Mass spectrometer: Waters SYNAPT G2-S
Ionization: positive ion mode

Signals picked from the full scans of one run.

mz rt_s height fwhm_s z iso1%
347.262 58 1.0e4 9 1 20
129.138 65 2.3e4 7 1 8
203.222 65 1.8e4 7 1 12
288.919 65 9.0e3 6 - -
112.112 65 7.8e3 8 - -
335.262 65 6.5e3 7 1 20
362.923 67 1.3e5 5 1 5
838.829 67 1.3e5 4 1 12
430.909 67 1.3e5 4 1 6
906.815 67 1.1e5 4 1 14
770.842 67 1.1e5 4 1 13
702.855 67 1.1e5 4 1 10
974.802 67 9.6e4 4 1 17
1042.789 67 8.2e4 4 - -
1110.775 67 7.8e4 4 - -
566.882 67 7.0e4 4 1 9
1178.763 67 7.0e4 4 - -
634.869 67 6.6e4 4 1 10
498.895 67 5.4e4 4 1 7
940.809 67 4.9e4 4 - -
1076.782 67 4.5e4 4 - -
872.821 67 4.1e4 4 - -
294.936 67 2.6e4 5 - -
804.835 67 2.3e4 4 - -
446.883 67 7.1e3 4 - -
922.788 67 5.9e3 3 - -
226.950 68 2.4e5 6 1 3
158.963 68 6.9e4 6 - -
242.923 68 1.7e4 6 - -
378.896 68 8.5e3 5 - -
254.897 69 7.9e4 5 - -
322.884 69 6.9e4 6 - -
730.802 69 5.1e4 3 - -
798.789 69 4.9e4 3 - -
866.776 69 4.6e4 4 - -
934.763 69 3.7e4 4 - -
1002.750 69 3.7e4 3 - -
300.892 69 1.1e4 3 - -
186.911 70 9.7e4 4 - -
164.929 70 7.5e4 4 - -
352.894 70 2.2e4 5 - -
420.880 70 2.0e4 5 - -
203.051 70 1.9e4 4 - -
760.813 70 1.0e4 5 - -
488.867 70 7.9e3 4 - -
216.921 71 7.6e4 4 - -
244.869 71 3.7e4 4 - -
283.067 71 2.2e4 6 - -
276.103 71 1.6e4 6 - -
158.029 72 2.0e4 13 - -
261.086 72 1.0e4 5 - -
173.041 73 4.2e5 5 1 5
136.047 73 1.0e5 12 1 5
265.087 73 1.6e4 5 - -
408.143 73 1.3e4 10 1 15
323.092 73 1.2e4 7 - -
286.098 73 7.0e3 7 - -
132.076 75 1.8e5 14 1 5
482.138 76 7.4e4 11 1 16
540.096 76 3.3e4 11 - -
307.106 76 1.0e4 11 1 12
751.104 76 7.0e3 9 - -
365.102 77 5.4e4 17 1 13
809.063 77 6.6e3 11 - -
926.978 77 6.3e3 10 1 18
773.924 78 5.8e3 11 - -
329.089 79 2.7e5 11 1 10
176.040 79 2.2e5 12 1 5
134.018 79 5.8e4 11 1 4
387.046 79 5.8e4 10 1 12
528.985 79 1.5e4 12 1 12
445.004 79 1.4e4 10 - -
504.960 79 1.1e4 10 - -
502.962 79 1.0e4 11 - -
447.001 79 1.0e4 10 - -
375.936 79 9.9e3 12 - -
715.967 79 9.7e3 10 - -
713.970 79 7.5e3 10 - -
560.920 79 7.2e3 10 - -
586.943 79 6.5e3 10 - -
263.108 80 8.6e4 10 1 10
598.054 80 2.2e4 11 - -
656.012 80 1.5e4 10 1 18
600.051 80 1.4e4 10 - -
170.032 80 1.4e4 14 - -
345.063 80 1.2e4 12 - -
390.132 80 1.1e4 9 - -
562.917 80 8.9e3 11 - -
279.102 80 7.9e3 12 - -
114.066 81 1.3e5 12 1 5
471.027 81 5.0e4 11 1 10
317.978 81 4.1e4 13 - -
154.058 81 3.9e4 14 1 6
624.077 81 2.0e4 11 1 18
285.126 81 1.7e4 12 - -
437.121 81 1.3e4 8 1 16
542.093 81 1.3e4 11 - -
682.035 81 1.2e4 11 1 20
739.992 81 9.9e3 12 1 15
693.145 81 7.6e3 11 - -
449.046 83 2.0e4 11 - -
295.996 83 1.9e4 12 - -
744.033 83 6.2e3 6 - -
722.051 83 6.1e3 5 - -
569.004 83 6.0e3 7 - -
602.094 83 5.8e3 6 - -
218.112 84 1.8e4 7 1 10
437.935 84 1.6e4 8 - -
186.086 84 1.3e4 7 - -
204.096 84 9.6e3 9 - -
415.953 84 9.3e3 7 - -
590.984 84 9.0e3 7 - -
459.916 84 8.9e3 9 - -
612.967 84 7.0e3 7 - -
284.886 86 1.8e4 9 - -
404.842 86 1.6e4 6 - -
382.861 86 1.2e4 5 - -
524.799 86 9.6e3 5 - -
426.824 86 7.2e3 10 - -
633.886 86 7.0e3 5 - -
775.827 86 6.4e3 5 - -
266.876 86 6.2e3 9 - -
535.909 86 6.2e3 5 - -
288.858 86 6.2e3 11 - -
306.868 87 6.9e3 12 - -
279.090 93 6.7e3 14 - -
279.102 101 1.9e4 8 1 11
263.108 102 1.4e6 6 1 9
305.082 102 2.2e5 6 1 11
218.112 102 2.2e5 5 1 10
332.131 102 9.8e4 6 1 15
186.086 102 8.9e4 5 1 8
350.141 102 7.3e4 6 1 17
390.133 102 6.6e4 6 1 17
368.151 102 3.5e4 6 1 15
437.122 102 3.4e4 7 1 17
189.072 102 3.3e4 5 1 7
249.093 102 2.8e4 5 - -
246.106 102 1.7e4 5 - -
289.087 102 8.5e3 7 1 11
115.036 102 7.5e3 6 - -
361.071 103 1.5e4 5 1 23
377.048 103 1.5e4 7 - -
377.102 103 6.4e3 6 1 21
171.062 106 6.4e4 8 1 8
320.131 117 9.8e3 13 1 15
421.054 118 6.1e3 34 - -
437.031 120 1.5e4 48 - -
286.981 122 1.9e4 119 1 7
325.068 122 5.8e3 44 - -
271.004 124 2.6e4 47 - -
170.033 124 1.2e4 39 2 15
375.033 124 6.7e3 46 1 14
302.953 125 9.3e3 46 1 9
268.102 125 6.2e3 8 1 14
261.092 126 1.1e4 28 1 14
337.144 126 1.1e4 10 - -
136.061 126 9.0e3 8 - -
180.974 127 6.4e3 47 - -
290.121 140 2.2e4 16 1 14
287.018 141 1.1e4 15 1 8
173.077 142 2.8e4 13 1 10
271.040 142 1.0e4 14 1 16
189.042 144 6.1e3 14 - -
243.081 149 7.4e3 20 1 11
171.062 153 7.8e4 33 1 7
269.024 153 3.3e4 15 1 19
300.974 153 1.4e4 16 1 11
202.999 153 1.4e4 20 1 13
435.052 153 1.1e4 16 1 12
351.069 153 1.1e4 8 1 17
233.031 153 9.0e3 16 - -
335.098 153 8.6e3 9 1 19
187.026 153 8.1e3 18 1 8
319.120 153 6.7e3 11 1 19
285.002 154 3.1e4 14 - -
217.054 154 1.0e4 17 1 26
261.092 183 2.7e4 14 1 11
228.977 187 1.5e4 118 - -
244.949 187 8.8e3 105 1 8
239.019 191 7.4e3 108 1 12
146.973 205 6.7e3 138 - -
212.999 209 1.8e4 124 - -
169.060 213 7.2e3 8 - -
209.059 220 1.4e4 278 - -
207.070 223 8.5e3 271 - -
120.080 232 6.8e3 14 1 11
319.133 234 7.5e3 24 - -
245.098 236 1.8e5 21 1 9
177.006 245 6.8e3 268 - -
223.047 261 7.0e3 270 - -
289.123 263 1.7e4 27 - -
287.107 267 7.8e3 13 1 13
319.133 269 2.8e4 18 1 15
243.082 271 8.4e3 26 - -
217.103 279 5.0e4 10 1 10
333.112 284 7.5e3 16 1 13
229.103 289 6.0e3 20 - -
267.063 290 6.1e3 270 - -
287.107 301 7.3e3 10 1 14
301.122 301 6.1e3 25 - -
289.123 302 6.8e3 7 - -
188.069 313 1.3e4 8 1 18
146.059 313 8.1e3 7 1 10
136.061 314 5.9e3 5 - -
261.128 318 1.1e4 13 1 14
377.174 322 1.6e4 8 1 17
485.668 322 7.7e3 7 - -
404.892 322 7.2e3 7 - -
485.469 322 6.5e3 6 - -
404.725 322 5.9e3 4 3 74
485.870 323 7.1e3 6 - -
231.118 327 2.1e4 9 1 10
115.023 329 6.2e3 273 - -
416.148 337 7.9e3 5 1 20
231.118 342 1.3e4 5 1 9
305.154 346 1.5e4 7 1 14
170.032 346 1.0e4 174 - -
136.047 346 9.1e3 180 - -
375.032 352 7.0e3 153 - -
175.044 354 8.7e3 272 - -
677.686 354 7.5e3 5 3 104
556.471 354 6.8e3 4 - -
219.033 355 1.0e4 187 - -
231.118 360 1.2e4 5 - -
709.924 365 1.2e5 6 1 3
710.067 365 1.0e5 6 - -
710.210 365 7.8e4 6 - -
709.781 365 7.7e4 6 1 8
828.077 365 5.7e4 6 3 76
710.354 365 5.4e4 6 - -
827.910 365 4.5e4 6 3 122
728.787 365 3.8e4 6 - -
728.930 365 3.4e4 6 - -
709.637 365 3.0e4 6 1 40
729.073 365 2.9e4 6 - -
728.643 365 2.7e4 6 - -
710.496 365 2.6e4 6 - -
621.309 365 1.9e4 6 2 38
621.434 365 1.9e4 6 - -
850.085 365 1.8e4 6 3 84
729.217 365 1.7e4 6 - -
827.743 365 1.7e4 5 - -
621.183 365 1.6e4 6 2 62
849.915 365 1.5e4 5 3 132
621.559 365 1.3e4 6 - -
694.917 365 1.2e4 7 - -
729.358 365 1.2e4 5 - -
993.491 365 1.1e4 6 - -
695.204 365 1.1e4 6 - -
728.500 365 1.0e4 6 1 39
694.774 365 9.8e3 6 - -
695.062 365 9.3e3 6 - -
993.694 365 9.0e3 6 - -
993.290 365 8.5e3 6 1 36
747.793 365 8.3e3 5 - -
637.941 365 8.0e3 5 - -
993.894 365 7.5e3 6 - -
619.058 365 7.4e3 7 - -
695.348 365 7.4e3 5 - -
747.648 365 6.6e3 6 - -
637.688 365 6.6e3 5 2 63
619.183 365 6.4e3 6 - -
638.066 365 6.3e3 4 - -
747.935 365 5.8e3 6 - -
161.028 366 1.7e4 280 - -
349.179 367 1.5e4 6 1 17
189.006 373 7.8e3 192 - -
745.406 373 6.1e3 4 - -
706.072 375 1.0e5 6 - -
706.215 375 9.3e4 6 - -
706.358 375 7.3e4 5 - -
705.929 375 7.2e4 5 1 6
618.064 375 6.0e4 5 - -
823.583 375 4.8e4 6 3 76
618.189 375 4.7e4 6 - -
706.502 375 4.6e4 6 - -
617.814 375 4.4e4 6 2 64
724.936 375 3.7e4 5 - -
823.416 375 3.5e4 5 3 127
725.078 375 3.1e4 5 - -
634.443 375 3.0e4 5 - -
725.222 375 2.5e4 5 - -
706.644 375 2.5e4 5 - -
724.792 375 2.4e4 5 1 11
634.820 375 2.3e4 4 - -
845.591 375 1.8e4 5 2 58
617.688 375 1.7e4 6 1 19
618.440 375 1.6e4 6 - -
725.365 375 1.5e4 5 - -
823.250 375 1.4e4 6 1 75
845.423 375 1.4e4 5 3 131
845.924 375 1.2e4 6 - -
988.099 375 1.1e4 5 - -
988.300 375 1.0e4 5 - -
725.506 375 1.0e4 5 - -
634.944 375 9.7e3 4 - -
724.650 375 8.9e3 5 1 52
743.942 375 8.1e3 5 - -
988.500 375 7.7e3 5 - -
618.565 375 7.2e3 6 - -
634.194 375 7.2e3 5 - -
743.797 375 7.1e3 6 - -
743.654 375 6.1e3 5 - -
617.939 376 6.0e4 6 - -
705.786 376 2.5e4 6 1 52
634.569 376 1.7e4 6 - -
634.694 376 1.4e4 6 - -
634.319 376 1.3e4 6 - -
987.901 376 6.6e3 5 1 36
617.355 384 7.1e3 5 1 38
393.205 387 1.3e4 6 1 19
235.011 393 1.1e4 235 - -
215.124 395 7.1e3 16 - -
437.230 401 1.4e4 5 1 22
481.256 414 1.4e4 5 - -
784.185 416 1.6e4 6 - -
784.385 419 1.3e4 6 - -
215.123 424 7.9e3 5 - -
131.001 425 1.5e4 279 - -
279.091 428 1.1e4 331 - -
755.607 434 7.3e4 5 - -
755.358 434 7.2e4 5 - -
755.109 434 4.7e4 4 - -
857.155 439 7.1e4 6 - -
857.355 441 1.4e5 6 - -
857.559 441 8.5e4 8 - -
1071.567 441 5.1e4 7 - -
1071.309 441 4.1e4 9 - -
714.633 442 1.9e5 4 - -
714.714 442 1.6e5 7 - -
714.798 442 1.4e5 5 - -
779.694 442 9.7e4 8 - -
952.618 442 7.7e4 6 - -
952.733 442 5.5e4 10 - -
659.737 442 3.7e4 6 - -
779.509 443 1.4e5 7 - -
779.415 443 9.7e4 9 - -
857.659 443 6.5e4 9 - -
791.696 443 4.0e4 9 - -
857.461 444 8.0e4 6 - -
957.071 444 2.1e4 8 - -
952.497 445 6.5e4 9 - -
775.269 450 9.1e4 5 - -
723.853 450 8.6e4 7 - -
834.899 450 6.4e4 8 - -
732.592 450 5.5e4 5 - -
775.406 451 5.1e4 11 - -
723.651 453 8.5e4 7 - -
1036.897 468 9.2e4 5 - -
1039.220 468 7.7e4 5 - -
1100.123 468 7.6e4 6 - -
932.396 468 7.5e4 6 - -
1035.841 468 6.6e4 8 - -
982.847 469 5.6e4 5 - -
983.678 470 1.7e5 7 - -
1039.388 470 1.6e5 6 - -
1038.560 470 1.5e5 11 - -
935.398 470 1.4e5 5 - -
1040.125 470 1.4e5 5 - -
1039.330 470 1.3e5 10 - -
980.428 470 1.3e5 7 - -
1168.807 470 1.3e5 8 - -
982.947 470 1.2e5 8 - -
1102.051 470 1.2e5 8 - -
980.368 470 1.2e5 5 - -
935.848 470 1.2e5 7 - -
982.583 470 1.1e5 7 - -
933.044 470 1.0e5 9 - -
891.094 470 1.0e5 6 - -
1038.843 470 9.9e4 5 3 118
980.209 470 9.1e4 6 - -
936.155 470 8.4e4 5 - -
933.101 470 7.4e4 5 - -
934.508 470 7.3e4 5 - -
1095.416 470 6.4e4 5 - -
1039.273 472 2.2e5 7 - -
981.432 472 1.7e5 6 - -
1165.164 472 1.3e5 7 - -
1037.163 472 1.3e5 6 3 137
981.630 472 1.0e5 4 - -
1098.330 473 2.7e5 8 1 67
1099.113 473 2.6e5 3 - -
1037.598 473 2.5e5 7 - -
1038.331 473 2.5e5 6 - -
1097.568 473 2.3e5 6 - -
983.761 473 2.3e5 6 - -
984.444 473 2.0e5 5 - -
1100.471 473 2.0e5 8 - -
934.756 473 1.9e5 6 - -
1038.443 473 1.9e5 8 - -
1039.666 473 1.9e5 4 - -
1099.705 473 1.8e5 6 - -
984.637 473 1.8e5 11 - -
984.062 473 1.7e5 3 - -
1098.468 473 1.7e5 9 - -
1167.072 473 1.7e5 8 2 85
981.315 473 1.6e5 9 - -
933.843 473 1.6e5 4 1 69
982.259 473 1.3e5 5 - -
